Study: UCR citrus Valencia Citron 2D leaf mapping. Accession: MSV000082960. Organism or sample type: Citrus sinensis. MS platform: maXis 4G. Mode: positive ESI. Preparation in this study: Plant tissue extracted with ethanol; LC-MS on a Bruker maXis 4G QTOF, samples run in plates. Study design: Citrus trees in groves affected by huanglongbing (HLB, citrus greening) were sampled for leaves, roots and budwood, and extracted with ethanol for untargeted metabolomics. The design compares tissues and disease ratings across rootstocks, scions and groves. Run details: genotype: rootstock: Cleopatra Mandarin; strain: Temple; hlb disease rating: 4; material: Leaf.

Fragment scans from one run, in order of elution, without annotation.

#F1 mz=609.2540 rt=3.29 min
• 119.0490 23
• 147.0428 58
• 175.0384 186
• 176.0427 34
• 177.0536 21
• 207.0641 999
• 208.0654 96
• 209.0669 21
• 301.0684 94
• 343.2876 25
• 351.1062 59
• 369.1148 137

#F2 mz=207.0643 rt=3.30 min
• 91.0505 40
• 119.0474 147
• 119.0879 93
• 125.9841 84
• 133.0298 49
• 136.0553 66
• 137.0456 44
• 143.9924 35
• 144.8636 27
• 147.0390 115
• 149.0250 42
• 157.0234 68
• 157.0399 49
• 161.1353 37
• 163.0340 39
• 167.9791 39
• 171.1111 46
• 174.9966 42
• 175.0407 270
• 179.0689 44
• 179.1253 37
• 184.9699 31
• 188.0888 22
• 189.0505 39
• 195.0482 60
• 207.0624 999

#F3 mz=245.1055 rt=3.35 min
• 115.0463 356
• 126.9692 423
• 130.9974 830
• 147.0269 322
• 149.0089 779
• 151.0112 389
• 167.0466 372
• 169.0619 440
• 177.0531 440
• 189.0542 525
• 203.0748 440
• 203.0999 372
• 210.0637 999
• 213.0862 897
• 221.0352 322
• 227.0650 389
• 229.1387 237
• 243.1014 711

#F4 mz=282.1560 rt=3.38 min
• 108.0862 278
• 110.0348 278
• 123.1146 434
• 145.0515 229
• 145.0713 262
• 147.1140 205
• 159.0610 270
• 176.1173 319
• 177.0063 311
• 182.1152 262
• 184.8370 196
• 199.0480 221
• 201.0855 254
• 203.0723 221
• 208.1230 196
• 209.0701 270
• 209.1240 254
• 210.1257 270
• 220.0598 237
• 227.0918 434
• 227.1312 221
• 253.1178 196
• 260.9568 360
• 263.1464 311
• 270.1524 205
• 272.1474 196
• 273.0695 196
• 273.1576 999

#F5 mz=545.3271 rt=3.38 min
• 131.0835 77
• 147.0492 41
• 160.0435 34
• 199.1518 36
• 207.0590 44
• 235.1631 33
• 239.1258 57
• 251.1298 76
• 253.1782 58
• 259.1653 33
• 269.1339 73
• 286.0475 96
• 287.0327 38
• 301.0635 172
• 363.2452 69
• 365.2637 95
• 367.2505 41
• 383.2343 43
• 385.1271 42
• 498.4849 35
• 507.9971 62
• 509.9977 35
• 510.4546 33
• 519.5130 41
• 519.9982 35
• 533.6894 34
• 543.3107 504
• 545.3301 999

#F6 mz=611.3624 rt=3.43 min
• 81.0687 89
• 109.1006 77
• 123.1161 142
• 135.1165 119
• 137.1341 108
• 147.1156 68
• 163.1456 77
• 165.1250 64
• 183.1372 72
• 207.0639 203
• 273.2517 97
• 279.2651 69
• 289.2510 130
• 291.2678 354
• 297.2791 87
• 301.0710 80
• 303.0838 76
• 307.2609 249
• 309.2787 316
• 310.2753 85
• 325.2719 185
• 327.2876 999
• 328.2900 131
• 345.3005 323
• 557.3264 107
• 558.3333 65
• 575.3487 88
• 609.2504 119

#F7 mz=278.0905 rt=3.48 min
• 98.9721 265
• 105.0667 145
• 124.9888 137
• 133.0645 397
• 145.1008 192
• 147.0780 175
• 150.0623 124
• 158.0717 184
• 161.0085 175
• 163.0498 246
• 169.0222 113
• 177.0056 166
• 183.0637 139
• 189.0105 139
• 189.1218 269
• 203.0200 354
• 213.0715 186
• 214.0645 209
• 217.0591 215
• 221.0295 252
• 226.0656 657
• 235.0719 999
• 244.0757 167
• 256.0925 149
• 259.0915 117
• 263.0458 137
• 269.0862 397
• 278.0905 600

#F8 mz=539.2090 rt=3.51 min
• 109.0261 18
• 149.0600 20
• 167.0328 17
• 173.0948 19
• 207.0606 18
• 209.1536 15
• 325.0941 25
• 333.1196 20
• 391.1239 15
• 393.1503 30
• 395.4856 23
• 413.1778 21
• 415.2049 17
• 435.0892 15
• 435.1601 109
• 436.1646 28
• 437.1375 19
• 453.1033 18
• 453.1729 585
• 454.1746 99
• 470.1673 15
• 484.1782 16
• 498.4698 17
• 507.4971 23
• 519.0075 22
• 536.2068 34
• 536.7070 19
• 539.2082 999

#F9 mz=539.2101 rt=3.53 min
• 119.0447 78
• 186.1116 85
• 239.1079 92
• 247.0985 83
• 261.0219 96
• 271.1403 117
• 281.0721 87
• 288.0822 202
• 288.2316 94
• 289.0560 96
• 307.2669 94
• 313.1452 117
• 393.1338 85
• 418.2649 101
• 453.1700 735
• 454.1703 113
• 488.5248 80
• 490.1528 85
• 490.7976 94
• 498.4885 115
• 503.2213 90
• 507.4913 193
• 510.0093 140
• 530.5251 87
• 536.1545 202
• 537.1174 80
• 537.2251 145
• 539.2138 999

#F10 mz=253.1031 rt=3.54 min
• 83.0388 106
• 97.0171 79
• 107.0824 119
• 123.0388 999
• 124.0464 106
• 137.0556 585
• 139.1117 88
• 141.0504 97
• 147.9140 119
• 149.0704 119
• 149.1311 97
• 157.9767 92
• 163.1205 141
• 164.0795 132
• 172.9862 84
• 179.0424 189
• 179.0668 220
• 180.0688 88
• 181.0718 79
• 187.0635 141
• 209.1559 92
• 212.9588 176
• 221.1175 88
• 221.1413 207
• 231.0509 136
• 234.9631 172
• 237.1819 123
• 247.0712 84

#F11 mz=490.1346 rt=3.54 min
• 83.0486 75
• 85.0249 99
• 91.0535 66
• 105.0684 61
• 121.1023 72
• 128.0219 72
• 174.0928 68
• 177.0490 197
• 178.0610 91
• 187.0557 91
• 187.0776 99
• 221.1562 79
• 227.0495 70
• 242.0784 999
• 243.0553 63
• 243.0797 144
• 265.0828 81
• 287.0937 65
• 317.0956 66
• 326.1098 79
• 333.0595 63
• 377.0619 79
• 401.0786 70
• 480.1463 72
• 480.6513 249
• 487.2047 108
• 488.2219 90
• 490.1396 452

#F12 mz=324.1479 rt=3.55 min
• 135.0789 145
• 158.9944 165
• 169.0688 142
• 177.0057 192
• 179.1013 135
• 191.0534 111
• 193.0024 192
• 200.0713 152
• 201.0038 128
• 202.9821 128
• 209.1044 108
• 213.0518 108
• 216.0771 159
• 239.0694 246
• 241.0582 118
• 243.1244 253
• 244.9945 213
• 263.0060 253
• 271.1083 135
• 275.1459 186
• 293.0865 125
• 293.1478 128
• 297.1087 152
• 301.1413 169
• 306.1442 111
• 312.0675 159
• 314.1346 243
• 315.1472 999

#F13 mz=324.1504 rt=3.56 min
• 121.1040 98
• 123.1166 140
• 179.0690 94
• 181.1225 109
• 191.0222 275
• 199.0383 103
• 199.1120 186
• 201.0016 120
• 213.0769 98
• 219.0129 94
• 227.1015 140
• 239.1384 116
• 244.9964 92
• 253.1181 92
• 261.0306 98
• 277.2473 142
• 282.0751 92
• 289.1691 116
• 291.1437 92
• 293.1465 92
• 297.1329 127
• 300.1388 284
• 305.2501 96
• 306.1372 131
• 307.2623 111
• 314.1324 210
• 315.1422 999
• 324.1488 796

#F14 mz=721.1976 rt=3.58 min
• 147.0424 34
• 175.0370 160
• 207.0641 999
• 208.0681 141
• 209.0530 25

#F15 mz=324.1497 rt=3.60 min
• 85.0287 98
• 137.1371 112
• 158.9937 154
• 177.0026 256
• 177.0472 88
• 184.9763 88
• 185.1211 144
• 190.1192 105
• 191.0190 112
• 209.1177 151
• 211.0677 88
• 239.0698 177
• 244.9928 126
• 253.1183 95
• 254.1316 207
• 281.0789 149
• 285.1029 109
• 286.1368 142
• 293.1549 312
• 299.0847 172
• 300.1423 368
• 305.0773 88
• 306.1411 317
• 311.1831 91
• 314.1339 161
• 315.1447 999
• 316.1482 254
• 324.1506 205

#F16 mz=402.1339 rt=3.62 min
• 105.0308 279
• 105.0673 171
• 121.1008 132
• 140.9757 122
• 147.1126 153
• 151.0744 153
• 153.0535 129
• 170.1100 125
• 175.0477 129
• 181.0446 167
• 184.0576 205
• 196.0570 191
• 203.0221 185
• 217.0552 139
• 217.2304 233
• 225.0625 132
• 227.0709 153
• 227.2820 132
• 235.0608 185
• 269.0844 999
• 278.0882 219
• 287.1059 230
• 294.1347 122
• 300.0788 139
• 335.1462 205
• 350.1103 508
• 353.1608 202
• 391.1104 157

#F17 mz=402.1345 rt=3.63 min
• 85.0290 144
• 105.0323 603
• 124.9901 156
• 127.0353 128
• 146.0368 121
• 161.0104 166
• 172.0434 144
• 187.0576 163
• 188.0616 134
• 190.0458 287
• 214.0694 124
• 217.0626 185
• 226.0621 207
• 246.0733 134
• 263.0442 185
• 269.0845 999
• 278.0905 380
• 287.0475 150
• 289.0791 249
• 298.0844 294
• 307.0874 223
• 313.1316 147
• 320.0990 195
• 341.1064 335
• 350.1103 648
• 353.1528 153
• 369.0977 223
• 382.6574 131

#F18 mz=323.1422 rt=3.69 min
• 85.0279 280
• 93.0732 126
• 134.1618 155
• 135.1162 176
• 139.1057 198
• 149.1365 133
• 173.0036 165
• 177.0037 305
• 181.1150 119
• 199.1163 313
• 203.0857 151
• 208.1261 302
• 219.0161 155
• 238.1062 129
• 253.1258 119
• 263.0058 262
• 281.0791 129
• 287.2417 126
• 289.1514 119
• 292.1075 140
• 292.1423 155
• 300.0921 122
• 301.0796 119
• 302.0642 126
• 303.1487 205
• 314.1369 999
• 315.1425 241
• 323.1440 791

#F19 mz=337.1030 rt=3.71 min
• 93.0714 102
• 107.0834 58
• 127.0389 70
• 133.1069 105
• 145.0245 82
• 146.9696 82
• 160.9912 73
• 175.1145 96
• 178.0054 58
• 185.0573 79
• 191.1273 55
• 191.2397 99
• 193.0333 93
• 193.1183 61
• 199.0303 73
• 205.1233 55
• 209.0997 58
• 232.0890 55
• 240.7253 61
• 258.8852 55
• 277.9725 73
• 293.1949 58
• 313.0937 82
• 328.1357 87
• 332.1794 67
• 332.9332 84
• 335.1802 82
• 337.0996 999

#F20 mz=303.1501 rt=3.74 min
• 81.0731 87
• 109.1023 123
• 153.0518 67
• 173.0160 157
• 176.9419 70
• 176.9954 64
• 179.0839 67
• 183.0925 90
• 195.1807 78
• 203.1853 64
• 211.0358 90
• 218.1134 67
• 245.0824 76
• 248.0338 78
• 249.0267 62
• 256.0613 73
• 259.0958 87
• 260.0931 67
• 263.0053 112
• 267.1576 62
• 269.2224 73
• 285.1019 78
• 286.0441 64
• 287.1230 64
• 288.1417 95
• 295.1021 76
• 301.0751 151
• 303.1530 999

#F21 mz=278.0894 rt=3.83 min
• 105.0693 102
• 109.0643 186
• 133.0643 204
• 133.9186 96
• 152.9843 134
• 158.9975 117
• 171.0429 114
• 173.0918 134
• 174.0425 96
• 177.0066 184
• 182.9919 140
• 189.0078 108
• 190.1324 137
• 195.0642 189
• 197.0642 99
• 203.0198 387
• 207.0145 108
• 215.1053 117
• 216.9664 114
• 226.0648 221
• 228.0722 140
• 235.0756 999
• 237.0304 114
• 244.0785 402
• 247.0771 282
• 252.9605 146
• 255.0798 117
• 278.0895 233

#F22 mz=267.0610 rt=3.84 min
• 103.0217 80
• 111.0799 69
• 117.0875 66
• 119.0834 93
• 123.1179 86
• 143.0840 62
• 149.9872 83
• 158.0809 80
• 163.0816 76
• 165.0792 97
• 173.0092 100
• 173.9931 76
• 177.0090 45
• 188.1046 80
• 191.0193 225
• 193.1198 62
• 208.0863 86
• 221.1982 169
• 226.0607 166
• 229.0854 55
• 240.8314 69
• 245.1074 121
• 265.2501 55
• 267.0586 999

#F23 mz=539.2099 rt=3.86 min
• 109.0995 133
• 131.0515 107
• 135.0799 185
• 135.1171 107
• 159.1137 107
• 163.1143 136
• 177.0558 128
• 231.0442 104
• 270.0552 102
• 271.1333 156
• 273.1843 110
• 274.0731 167
• 275.0751 117
• 275.2048 266
• 281.0744 209
• 287.1912 107
• 288.0849 125
• 289.0865 136
• 291.1911 112
• 293.2083 331
• 374.0217 115
• 442.9874 136
• 453.1720 279
• 507.4863 235
• 509.9856 172
• 536.2168 107
• 536.3057 141
• 539.2099 999

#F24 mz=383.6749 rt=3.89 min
• 136.0762 13
• 194.1379 7
• 208.0704 11
• 226.0802 7
• 242.0916 8
• 251.1215 10
• 255.0872 7
• 267.1067 7
• 298.1293 13
• 304.1316 18
• 313.1366 13
• 332.1561 11
• 354.6739 11
• 360.6680 9
• 361.1655 20
• 361.6742 19
• 362.1372 8
• 368.6713 65
• 369.1683 13
• 369.6714 14
• 370.1769 13
• 370.6818 11
• 374.6683 123
• 375.1707 57
• 375.6718 28
• 376.6856 14
• 377.6821 8
• 383.6761 999

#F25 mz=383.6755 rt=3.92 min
• 136.0713 8
• 186.0814 8
• 204.1063 9
• 215.0930 7
• 239.1110 10
• 251.1291 8
• 256.8917 8
• 260.1231 7
• 268.1125 7
• 298.1341 9
• 308.1467 8
• 313.1263 7
• 318.1252 9
• 354.6794 10
• 359.6623 7
• 360.6681 18
• 361.1712 20
• 361.6853 8
• 368.6720 41
• 369.1718 22
• 369.6707 21
• 374.6696 105
• 375.1694 37
• 375.6814 15
• 376.1689 8
• 376.6758 18
• 377.1796 10
• 383.6747 999

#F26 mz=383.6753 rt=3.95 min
• 130.0633 67
• 139.0298 22
• 178.9580 21
• 193.0771 31
• 207.0690 27
• 210.0528 20
• 220.1534 27
• 239.1042 38
• 242.0853 29
• 251.0415 26
• 254.0777 35
• 256.0826 35
• 259.0351 21
• 267.1127 26
• 288.0457 22
• 313.1217 23
• 318.0789 32
• 321.1387 22
• 352.1690 27
• 359.0823 31
• 360.0938 21
• 368.6672 31
• 369.1826 22
• 369.6758 71
• 374.1545 27
• 374.6708 101
• 375.6629 25
• 383.6756 999

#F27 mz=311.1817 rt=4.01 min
• 121.1020 25
• 134.1117 42
• 159.0341 32
• 177.0044 28
• 181.0829 31
• 182.0792 27
• 185.1246 25
• 189.1253 30
• 192.9052 27
• 194.0466 24
• 209.1606 53
• 237.0750 42
• 238.0614 48
• 244.9939 24
• 247.1034 30
• 251.0687 65
• 263.0435 27
• 265.0942 28
• 266.0624 42
• 273.1103 25
• 289.1002 45
• 290.1054 106
• 291.1119 84
• 299.1125 52
• 301.9220 61
• 304.1097 23
• 309.1374 56
• 311.1836 999

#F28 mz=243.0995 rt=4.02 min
• 121.0561 106
• 125.0450 76
• 131.0531 98
• 134.9381 45
• 156.9991 61
• 169.0814 45
• 177.0798 91
• 185.0394 68
• 185.0484 91
• 187.0401 95
• 188.0712 83
• 189.0499 246
• 190.0632 110
• 201.0541 159
• 203.0610 83
• 210.0468 174
• 213.0555 95
• 227.0733 68
• 229.0862 129
• 230.9274 79
• 237.0535 95
• 243.0988 999

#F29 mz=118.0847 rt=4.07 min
• 78.9845 95
• 96.9957 51
• 97.0270 111
• 114.0231 111
• 118.0839 999

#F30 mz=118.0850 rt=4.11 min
• 115.0050 45
• 118.0863 999

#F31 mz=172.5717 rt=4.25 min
• 84.9599 50
• 88.0093 57
• 97.0068 68
• 104.0080 68
• 142.9859 93
• 148.0132 100
• 149.0898 57
• 150.0121 999
• 161.0631 103

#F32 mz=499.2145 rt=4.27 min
• 81.0302 34
• 147.0800 46
• 147.1143 98
• 175.0778 55
• 183.1337 35
• 185.0858 34
• 189.0879 34
• 207.0642 58
• 219.1756 96
• 228.0989 38
• 231.1377 103
• 287.1315 38
• 313.1364 37
• 339.1622 39
• 353.1571 105
• 365.1920 79
• 375.1598 57
• 393.1953 57
• 395.1595 58
• 395.1875 41
• 396.1808 38
• 397.1443 56
• 413.1285 37
• 413.1769 828
• 414.1860 228
• 457.1178 35
• 484.1771 36
• 499.2165 999

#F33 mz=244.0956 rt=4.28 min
• 121.0992 209
• 123.0781 257
• 131.0490 523
• 138.0597 266
• 141.0695 247
• 152.0344 257
• 155.0568 343
• 156.1901 190
• 158.9949 257
• 159.0300 200
• 178.1163 171
• 185.0102 333
• 186.0314 190
• 189.0515 552
• 190.0549 219
• 191.0296 209
• 195.9931 200
• 203.0187 390
• 203.0719 238
• 215.0665 343
• 219.0744 285
• 221.0320 999
• 224.0805 266
• 226.1573 190
• 226.1794 561
• 229.0822 371
• 235.0119 390
• 244.0937 999

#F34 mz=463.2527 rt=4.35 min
• 95.0842 63
• 97.0636 36
• 105.0684 41
• 119.0837 41
• 121.0983 38
• 123.0808 52
• 127.0366 105
• 133.0971 67
• 151.0740 59
• 161.1318 265
• 173.1189 53
• 179.1417 269
• 197.1526 151
• 221.1572 41
• 233.1566 44
• 237.1483 93
• 259.1233 57
• 263.1668 71
• 271.1187 118
• 281.1715 41
• 305.1739 178
• 306.1793 58
• 323.1833 639
• 324.1902 156
• 341.1944 999
• 342.1959 202
• 359.2044 132
• 360.2097 71

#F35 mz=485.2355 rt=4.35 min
• 179.1403 18
• 269.0821 43
• 271.1220 25
• 287.0913 26
• 313.1315 50
• 323.1823 17
• 325.1354 24
• 339.1786 57
• 381.1891 85
• 399.1978 815
• 400.1982 112
• 485.2352 999

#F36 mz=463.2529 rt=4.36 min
• 81.0686 33
• 95.0851 81
• 119.0816 35
• 127.0368 130
• 133.1024 39
• 135.1137 33
• 137.1318 80
• 145.0501 42
• 151.0728 52
• 161.1308 199
• 162.1378 40
• 171.1165 31
• 173.1185 39
• 179.1421 190
• 197.1496 92
• 225.1471 35
• 237.1502 57
• 271.1180 51
• 277.1840 29
• 287.1601 33
• 305.1759 276
• 306.1765 51
• 323.1831 672
• 324.1892 103
• 341.1948 999
• 342.1988 210
• 343.2021 28
• 359.2063 228

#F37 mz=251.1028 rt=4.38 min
• 91.0518 110
• 98.9730 115
• 109.0292 110
• 121.0916 140
• 122.1452 195
• 146.9953 120
• 165.0058 140
• 166.0762 115
• 175.0289 140
• 179.0315 125
• 180.0560 145
• 188.0852 125
• 193.0798 180
• 196.0821 150
• 199.0796 215
• 202.0824 370
• 207.0605 125
• 208.0842 999
• 217.0803 175
• 217.9246 120
• 219.0214 105
• 228.8712 155
• 228.9640 145
• 233.0335 105
• 233.0886 165
• 234.9448 255
• 245.9566 140
• 251.1037 415

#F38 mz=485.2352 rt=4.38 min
• 107.0464 22
• 177.0565 46
• 203.0652 22
• 217.1278 27
• 231.1184 30
• 259.0939 26
• 274.0630 22
• 285.1221 35
• 287.0170 47
• 287.0863 26
• 315.8745 34
• 323.9282 22
• 339.1949 30
• 342.2057 23
• 344.1754 31
• 354.1712 29
• 357.1498 26
• 381.1878 62
• 382.1997 22
• 399.1971 809
• 400.2020 76
• 401.2002 32
• 405.8125 22
• 416.1657 26
• 443.4446 26
• 467.1378 22
• 483.4175 26
• 485.2346 999

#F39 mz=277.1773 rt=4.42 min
• 84.9589 72
• 99.9614 103
• 141.1278 72
• 146.0144 72
• 147.1181 68
• 152.9463 110
• 160.9069 120
• 180.9202 86
• 195.9447 75
• 203.0369 106
• 211.9291 68
• 216.9416 209
• 225.0403 123
• 226.0303 212
• 234.9490 246
• 240.1665 123
• 241.0567 82
• 244.0508 96
• 248.0022 144
• 248.9459 72
• 252.9302 96
• 252.9466 86
• 253.9565 96
• 260.1151 75
• 267.9114 113
• 268.9164 86
• 270.0483 79
• 277.1761 999

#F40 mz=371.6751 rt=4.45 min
• 93.8573 10
• 177.0536 11
• 205.0936 12
• 233.1061 15
• 234.0990 12
• 247.1027 10
• 270.1078 10
• 284.1496 10
• 285.1404 13
• 286.0782 13
• 314.0775 17
• 314.1495 20
• 317.0902 10
• 327.1649 18
• 328.1486 25
• 335.6585 11
• 336.1642 13
• 340.6583 34
• 341.6647 10
• 349.0534 10
• 349.6619 97
• 350.1646 20
• 355.0581 11
• 360.0814 12
• 362.6689 38
• 363.1670 23
• 370.1720 12
• 371.6755 999

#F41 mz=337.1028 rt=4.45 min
• 117.0683 45
• 127.0406 78
• 135.1175 56
• 155.0791 40
• 170.0025 78
• 175.1099 49
• 202.0784 49
• 226.9933 35
• 228.0723 59
• 260.8950 54
• 275.0957 49
• 276.9391 35
• 295.1413 52
• 296.0763 66
• 306.9008 38
• 312.9231 85
• 313.0775 47
• 313.9236 38
• 316.1557 75
• 317.2786 52
• 321.2448 42
• 329.1316 115
• 335.1542 61
• 335.1787 45
• 337.0992 999

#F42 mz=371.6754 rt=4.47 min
• 181.0739 9
• 205.7654 7
• 215.0994 9
• 249.1314 14
• 257.1111 11
• 276.1227 8
• 285.1361 7
• 286.0805 16
• 312.1530 11
• 320.6632 10
• 327.1550 11
• 328.1515 37
• 335.6596 8
• 340.6562 40
• 341.1635 9
• 341.6591 11
• 349.6628 65
• 350.1732 26
• 350.6623 22
• 351.6747 13
• 353.7074 7
• 354.1688 8
• 360.0813 8
• 362.1507 13
• 362.6648 32
• 363.1873 8
• 365.0869 9
• 371.6757 999

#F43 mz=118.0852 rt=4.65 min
• 118.0850 999
• 118.1218 110

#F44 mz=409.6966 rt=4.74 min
• 91.0378 74
• 130.0524 100
• 169.0123 77
• 179.0501 92
• 187.1473 74
• 237.0939 72
• 245.0533 72
• 250.0108 74
• 280.9466 140
• 283.1581 74
• 296.3372 92
• 303.8277 100
• 319.1010 103
• 329.9097 92
• 334.8757 94
• 360.1816 89
• 362.1104 126
• 362.3627 106
• 367.1134 94
• 370.8815 140
• 372.2297 83
• 376.1262 77
• 378.0435 74
• 380.1817 86
• 382.1972 74
• 391.9448 97
• 396.3653 89
• 409.6961 999

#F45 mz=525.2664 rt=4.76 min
• 147.1152 111
• 175.0109 119
• 193.1591 115
• 258.0172 111
• 259.2067 490
• 265.0795 135
• 273.0980 115
• 277.2184 999
• 278.2228 438
• 281.0813 123
• 292.8976 115
• 296.1892 123
• 309.2107 139
• 315.0776 111
• 321.0699 243
• 325.1475 119
• 341.0295 115
• 357.0984 119
• 428.2303 119
• 436.8461 131
• 443.9370 127
• 447.4933 115
• 448.8495 119
• 449.8063 123
• 475.1300 123
• 476.1436 119
• 483.0750 131
• 489.2482 151

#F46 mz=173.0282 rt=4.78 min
• 97.0625 50
• 102.0116 76
• 104.0049 93
• 122.0169 152
• 131.0081 99
• 131.9272 50
• 132.0015 139
• 148.0174 146
• 149.9443 56
• 150.0127 999
• 151.0057 69

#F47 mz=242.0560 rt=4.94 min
• 125.0566 602
• 147.0782 353
• 148.0444 411
• 171.0446 455
• 173.0585 176
• 175.1405 367
• 176.9793 323
• 181.0491 176
• 185.0747 353
• 187.0332 617
• 189.0576 999
• 190.0182 426
• 191.0561 250
• 197.0233 426
• 199.0049 264
• 201.0510 220
• 204.0186 543
• 212.0336 353
• 226.1744 235
• 227.0254 617
• 228.0326 338
• 229.0827 264
• 231.0533 543

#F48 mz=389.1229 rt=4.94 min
• 121.0636 56
• 132.0914 49
• 171.0232 51
• 197.0147 47
• 260.9225 81
• 270.0487 49
• 277.1855 49
• 280.0684 47
• 287.0652 73
• 290.8947 73
• 293.1039 90
• 299.1648 51
• 310.9236 49
• 323.0318 62
• 326.0367 84
• 328.0630 64
• 329.0307 88
• 329.8982 49
• 332.3178 103
• 336.8821 60
• 358.9402 54
• 359.0719 354
• 360.0833 137
• 370.8672 49
• 373.0894 54
• 379.8640 71
• 387.1713 54
• 389.1245 999

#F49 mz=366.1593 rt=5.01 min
• 133.1115 138
• 158.9945 116
• 170.9952 188
• 177.0029 200
• 201.0074 141
• 203.0805 110
• 219.0197 185
• 228.0568 128
• 231.0186 113
• 259.2050 100
• 267.2142 94
• 277.1748 132
• 277.2153 216
• 293.0492 291
• 297.0476 132
• 309.0822 100
• 311.0742 103
• 321.0423 103
• 322.1281 103
• 324.1318 116
• 348.1950 110
• 357.1580 999
• 357.6552 529
• 358.1494 279
• 362.0507 94
• 364.1258 122
• 364.1713 100
• 366.1603 116

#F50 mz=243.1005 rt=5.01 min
• 131.0499 324
• 147.0428 123
• 148.1626 50
• 159.0309 182
• 175.0377 251
• 187.0802 114
• 188.0707 100
• 189.0517 570
• 201.0205 87
• 213.0480 100
• 217.0195 128
• 226.1776 82
• 229.0197 105
• 243.0969 999

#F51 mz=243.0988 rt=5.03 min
• 83.0498 270
• 115.0522 260
• 131.0579 350
• 133.0644 290
• 135.0655 320
• 143.0429 150
• 149.0413 360
• 153.0294 170
• 156.0530 220
• 159.0413 500
• 160.0459 230
• 161.1154 290
• 166.1969 320
• 169.0632 200
• 172.0878 250
• 173.0345 240
• 175.0133 240
• 185.0646 190
• 186.0677 170
• 187.0292 420
• 189.0553 999
• 191.0301 200
• 197.0452 210
• 200.9470 210
• 201.0540 370
• 209.9272 330
• 216.1123 200
• 231.0547 320
